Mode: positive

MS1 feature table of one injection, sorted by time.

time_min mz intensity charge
2.11 112.966 8.1e0 -
2.13 241.173 2.3e1 -
2.13 498.152 1.6e1 -
2.14 104.114 7.1e0 -
2.16 142.997 2.7e1 -
2.16 100.019 2.0e1 -
2.16 281.064 2.0e1 -
2.16 135.983 9.1e0 -
2.18 438.143 3.4e1 -
2.18 127.049 8.9e0 -
2.19 399.043 1.8e1 -
2.19 380.860 1.1e1 -
2.21 145.061 1.7e1 -
2.21 101.013 1.3e1 -
2.21 147.960 1.2e1 -
2.21 126.979 9.1e0 -
2.21 267.915 8.1e0 -
2.21 501.125 7.1e0 -
2.23 100.970 1.2e1 -
2.24 137.975 2.1e1 -
2.24 114.968 1.8e1 -
2.26 113.971 1.9e1 -
2.26 119.966 1.0e1 -
2.26 112.961 6.1e0 -
2.28 128.960 1.5e1 -
2.28 155.984 6.1e0 -
2.30 217.992 1.3e1 -
2.30 434.108 1.0e1 -
2.30 236.960 6.1e0 -
2.31 182.973 2.1e1 -
2.31 171.999 1.6e1 -
2.31 141.992 1.6e1 -
2.31 100.965 1.5e1 -
2.31 383.867 1.0e1 -
2.31 108.522 7.1e0 -
2.33 158.011 1.2e1 -
2.33 159.975 1.1e1 -
2.33 376.856 5.1e0 -
2.35 118.967 1.0e1 -
2.35 300.873 7.4e0 -
2.36 110.984 1.0e1 -
2.36 103.967 9.1e0 -
2.36 223.080 9.1e0 -
2.40 125.973 1.5e1 -
2.40 613.204 1.5e1 -
2.41 131.020 3.3e1 -
2.45 103.971 6.1e0 -
2.45 111.022 4.1e0 -
2.47 377.865 6.1e0 -
2.48 130.056 8.7e0 -
2.48 187.942 5.9e0 -
2.50 108.521 7.1e0 -
2.52 102.963 4.1e0 -
2.53 138.988 3.3e1 -
2.53 133.983 2.7e1 -
2.53 108.967 1.4e1 -
2.55 130.977 1.7e1 -
2.55 308.096 1.5e1 -
2.55 161.978 1.5e1 -
2.57 154.977 2.8e1 -
2.57 101.016 2.1e1 -
2.57 128.959 1.7e1 -
2.57 102.017 7.6e0 -
2.57 211.443 4.1e0 -
2.58 382.860 8.1e0 -
2.60 179.003 1.4e1 -
2.60 153.968 8.1e0 -
2.64 145.058 1.8e1 -
2.64 127.048 7.1e0 -
2.65 113.971 2.5e1 -
2.65 118.967 8.1e0 -
2.67 149.945 5.1e0 -
2.69 130.974 1.6e1 -
2.69 112.082 5.1e0 -
2.70 142.998 2.2e1 -
2.70 267.916 1.9e1 -
2.70 111.025 1.2e1 -
2.72 140.963 3.2e1 -
2.72 102.512 8.7e0 -
2.74 137.972 2.8e1 -
2.74 147.955 1.7e1 -
2.74 177.068 1.1e1 -
2.74 236.955 9.1e0 -
2.74 126.975 8.1e0 -
2.75 178.999 1.3e1 -
2.75 158.013 9.1e0 -
2.75 295.912 7.1e0 -
2.79 113.969 2.4e1 -
2.79 182.975 2.3e1 -
2.79 195.930 9.1e0 -
2.79 108.523 9.1e0 -
2.79 161.978 8.1e0 -
2.79 110.983 8.1e0 -
2.79 153.137 6.1e0 -
2.79 146.070 6.1e0 -
2.81 100.018 3.1e1 -
2.81 109.975 9.1e0 -
2.81 264.993 5.1e0 -
2.82 140.961 3.4e1 -
2.82 142.994 2.3e1 -
2.82 135.979 1.2e1 -
2.82 126.977 9.1e0 -
2.82 102.516 6.1e0 -
2.87 145.060 2.4e1 -
2.87 576.044 1.3e1 -
2.87 403.759 5.1e0 -
2.89 529.053 2.0e1 -
2.89 127.046 1.5e1 -
2.94 179.004 1.4e1 -
2.94 109.978 8.1e0 -
2.96 135.981 1.2e1 -
2.96 155.015 5.2e0 -
2.98 113.973 2.4e1 -
2.98 307.091 1.3e1 -
2.99 128.960 1.6e1 -
3.03 159.979 3.3e1 -
3.04 145.936 1.5e1 -
3.06 133.983 3.3e1 -
3.06 114.971 1.6e1 -
3.06 163.978 5.1e0 -
3.08 137.975 3.0e1 -
3.08 142.999 2.2e1 -
3.08 112.967 1.2e1 -
3.09 139.996 3.4e1 -
3.09 281.072 1.6e1 -
3.09 119.966 1.4e1 -
3.11 130.974 1.8e1 -
3.11 307.089 1.2e1 -
3.11 383.860 8.1e0 -
3.13 135.977 1.6e1 -
3.13 147.957 1.5e1 -
3.13 102.512 9.1e0 -
3.15 103.062 2.6e1 -
3.16 229.170 1.2e1 -
3.18 117.098 1.6e1 -
3.18 179.084 5.2e0 -
3.20 385.862 8.1e0 -
3.21 137.971 2.6e1 -
3.21 118.968 1.0e1 -
3.23 140.960 3.4e1 -
3.23 116.972 1.1e1 -
3.25 209.104 3.3e1 -
3.25 144.973 9.1e0 -
3.26 100.019 2.9e1 -
3.26 125.973 2.5e1 -
3.26 124.963 1.3e1 -
3.26 119.968 1.1e1 -
3.26 103.968 9.1e0 -
3.28 154.977 3.1e1 -
3.28 187.932 1.0e1 -
3.30 130.972 1.9e1 -
3.30 128.957 1.6e1 -
3.30 117.939 7.1e0 -
3.32 113.971 2.9e1 -
3.32 101.514 2.7e1 -
3.32 135.981 1.5e1 -
3.32 110.984 1.0e1 -
3.32 153.967 1.0e1 -
3.32 109.975 8.1e0 -
3.33 182.974 2.2e1 -
3.33 101.016 2.0e1 -
3.33 223.073 8.1e0 -
3.35 297.099 1.9e1 -
3.37 236.108 2.5e1 -
3.38 415.892 3.0e1 -
3.40 576.244 2.9e1 -
3.49 141.965 2.8e1 -
3.50 112.023 1.3e1 -
3.52 101.016 2.7e1 -
3.52 113.970 2.6e1 -
3.52 111.025 2.5e1 -
3.52 128.960 2.4e1 -
3.54 154.975 2.5e1 -
3.54 125.970 2.0e1 -
3.54 135.977 1.7e1 -
3.54 182.976 1.6e1 -
3.54 130.972 1.5e1 -
3.54 108.971 1.2e1 -
3.54 313.921 8.1e0 -
3.57 414.191 2.6e1 -
3.57 610.202 1.3e1 -
3.59 108.524 6.6e0 -
3.60 108.969 1.4e1 -
3.60 177.065 1.0e1 -
3.60 118.968 9.1e0 -
3.62 110.981 9.1e0 -
3.64 179.003 2.7e1 -
3.64 182.971 2.3e1 -
3.64 141.994 1.5e1 -
3.64 145.059 1.4e1 -
3.64 112.965 1.3e1 -
3.66 100.967 1.4e1 -
3.69 135.981 1.4e1 -
3.69 161.982 8.5e0 -
3.71 101.514 3.0e1 -
3.71 146.965 8.1e0 -
3.72 139.997 3.4e1 -
3.76 701.081 1.0e1 -
3.77 871.157 3.0e1 -
3.77 111.025 2.4e1 -
